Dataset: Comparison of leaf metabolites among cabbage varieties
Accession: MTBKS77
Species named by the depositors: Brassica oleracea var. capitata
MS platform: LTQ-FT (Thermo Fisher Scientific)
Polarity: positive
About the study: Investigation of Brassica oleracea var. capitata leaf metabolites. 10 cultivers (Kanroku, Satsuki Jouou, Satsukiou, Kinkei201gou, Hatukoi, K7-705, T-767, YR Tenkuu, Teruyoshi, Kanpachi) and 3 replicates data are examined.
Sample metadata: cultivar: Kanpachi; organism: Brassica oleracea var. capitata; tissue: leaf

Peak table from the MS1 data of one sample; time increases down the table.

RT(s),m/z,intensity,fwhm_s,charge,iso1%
2246,378.017,5.6e3,23,-,-
2248,308.000,2.0e4,27,-,-
2248,249.206,1.9e4,14,-,-
2248,383.367,1.1e4,46,-,-
2248,389.111,1.1e4,38,-,-
2248,671.464,7.7e3,14,-,-
2248,810.955,7.3e3,49,-,-
2250,811.903,1.4e4,43,-,-
2250,1146.753,1.0e4,20,-,-
2250,833.472,5.7e3,21,-,-
2252,518.314,1.1e4,14,-,-
2252,545.943,1.1e4,14,-,-
2252,518.306,1.0e4,10,-,-
2254,610.211,1.1e4,37,-,-
2256,381.035,3.9e4,18,-,-
2256,376.021,8.9e3,72,-,-
2258,851.548,1.1e4,18,-,-
2258,540.622,6.7e3,56,-,-
2258,609.198,4.4e3,17,-,-
2260,379.045,1.1e4,23,-,-
2260,694.453,5.5e3,14,-,-
2261,540.927,1.3e4,41,-,-
2261,726.377,1.3e4,59,-,-
2261,724.478,4.9e3,12,-,-
2263,309.997,2.2e4,41,-,-
2263,142.097,8.4e3,26,-,-
2263,727.328,7.7e3,31,-,-
2263,628.194,7.6e3,12,-,-
2265,611.263,9.0e3,69,-,-
2265,198.185,8.9e3,33,-,-
2265,1101.764,8.2e3,31,-,-
2267,381.035,3.6e4,13,-,-
2267,812.419,1.9e4,37,-,-
2267,810.453,1.0e4,23,-,-
2269,469.347,9.4e3,44,-,-
2271,249.206,2.1e4,39,-,-
2271,315.092,1.6e4,10,-,-
2271,541.615,1.4e4,31,-,-
2271,599.409,1.3e4,17,-,-
2271,327.271,1.3e4,25,-,-
